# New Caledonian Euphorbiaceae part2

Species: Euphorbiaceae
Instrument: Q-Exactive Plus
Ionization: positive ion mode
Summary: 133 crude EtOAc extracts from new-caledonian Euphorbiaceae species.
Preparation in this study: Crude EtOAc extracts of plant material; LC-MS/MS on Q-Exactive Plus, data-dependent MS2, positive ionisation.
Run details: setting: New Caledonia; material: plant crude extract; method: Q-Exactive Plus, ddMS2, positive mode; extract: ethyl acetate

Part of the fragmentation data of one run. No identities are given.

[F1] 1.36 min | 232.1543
55.0549 (56) | 69.0705 (31) | 73.0653 (14) | 79.0549 (10) | 83.0495 (28) | 96.0810 (42) | 101.0600 (42) | 114.0915 (999) | 115.0756 (33) | 115.0946 (29) | 132.1020 (188) | 208.9428 (11) | 214.1436 (274) | 215.1472 (14)

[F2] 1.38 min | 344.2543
69.0705 (18) | 79.0217 (15) | 89.0603 (110) | 96.0811 (61) | 114.0916 (999) | 115.0952 (14) | 131.1180 (157) | 133.0861 (36) | 149.0573 (10) | 195.1492 (16) | 214.1441 (25) | 227.1753 (370) | 228.1590 (132) | 244.2016 (148) | 326.2437 (149) | 327.2267 (120)

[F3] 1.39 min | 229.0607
61.0113 (60) | 150.9508 (41) | 201.0658 (999) | 202.0692 (55) | 229.0606 (551)

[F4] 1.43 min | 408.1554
146.0598 (116) | 148.0391 (171) | 148.0753 (30) | 162.0550 (116) | 174.0547 (577) | 175.0627 (631) | 176.0706 (615) | 188.0705 (102) | 189.0648 (370) | 189.0773 (52) | 190.0856 (29) | 200.0705 (132) | 201.0654 (109) | 202.0866 (100) | 202.1109 (99) | 203.0812 (354) | 215.0807 (215) | 217.0969 (526) | 219.0762 (540) | 229.0962 (199) | 230.1047 (802) | 231.1089 (39) | 241.0977 (37) | 243.1130 (95) | 372.1347 (33) | 390.1447 (437) | 391.1501 (141) | 408.1550 (999)

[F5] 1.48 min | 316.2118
61.0114 (13) | 62.0606 (71) | 81.0704 (89) | 84.0812 (26) | 102.0917 (999) | 103.0952 (17) | 115.0390 (55) | 123.1170 (241) | 128.1070 (47) | 133.0491 (11) | 134.1231 (12) | 316.2112 (26)

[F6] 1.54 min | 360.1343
114.0918 (38) | 148.0392 (39) | 148.0754 (50) | 176.0706 (880) | 177.0743 (47) | 185.0709 (999) | 186.0740 (51) | 199.0862 (24) | 360.1341 (430)

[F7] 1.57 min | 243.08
84.9603 (202) | 86.9556 (15) | 102.9705 (25) | 114.0913 (91) | 123.0805 (31) | 147.0888 (16) | 162.9734 (28) | 164.9690 (63) | 180.9841 (30) | 182.9799 (22) | 183.9687 (14) | 201.0657 (999) | 202.0697 (28) | 210.8823 (13) | 211.0863 (24) | 229.0605 (382) | 230.0644 (23)

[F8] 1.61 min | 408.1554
146.0601 (18) | 162.0555 (16) | 174.0551 (14) | 175.0626 (211) | 176.0700 (49) | 188.0709 (9) | 189.0646 (12) | 202.1091 (18) | 203.0816 (66) | 215.0813 (33) | 217.0965 (60) | 219.0774 (18) | 222.2227 (8) | 229.0975 (43) | 230.1049 (275) | 231.1080 (12) | 390.1449 (107) | 391.1514 (53) | 408.1547 (999)

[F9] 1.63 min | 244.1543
61.0112 (11) | 85.0653 (721) | 86.0684 (11) | 113.0599 (422) | 114.0915 (999) | 115.0945 (50) | 132.1018 (157) | 157.0111 (13) | 166.9953 (59) | 183.9686 (12) | 184.9695 (31) | 185.0052 (56)

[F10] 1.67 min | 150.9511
61.0113 (999) | 62.0191 (20) | 63.9548 (151) | 67.9355 (66) | 68.9433 (19) | 70.9584 (50) | 72.9377 (180) | 87.0267 (54) | 87.9069 (34) | 90.9482 (116) | 95.0856 (39) | 100.0248 (34) | 102.9303 (96) | 105.0701 (38) | 105.9173 (48) | 105.9634 (133) | 107.9601 (96) | 109.0153 (78) | 109.0651 (21) | 117.9172 (45) | 120.9407 (419) | 126.9721 (47) | 128.0194 (55) | 132.1022 (37) | 135.9276 (194) | 138.9513 (141) | 140.9510 (48) | 150.9510 (358)

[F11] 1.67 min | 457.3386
53.0070 (21) | 60.8892 (18) | 69.0707 (20) | 96.0812 (99) | 114.0916 (999) | 115.0954 (23) | 131.1182 (147) | 167.0950 (18) | 209.1653 (82) | 214.1450 (23) | 226.1916 (35) | 227.1755 (490) | 228.1597 (197) | 228.1789 (32) | 244.2025 (153) | 327.2271 (104) | 339.2767 (27) | 340.2597 (118) | 357.2852 (43) | 393.2152 (20) | 439.3265 (121) | 440.3159 (38)

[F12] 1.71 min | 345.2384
55.0549 (44) | 64.0284 (30) | 64.0319 (140) | 69.0703 (19) | 96.0810 (57) | 101.9136 (11) | 114.0916 (999) | 115.0755 (19) | 115.0952 (17) | 132.1019 (169) | 195.1477 (11) | 214.1425 (20) | 227.1746 (83) | 228.1593 (570) | 229.1625 (13) | 245.1863 (153) | 327.2272 (227)
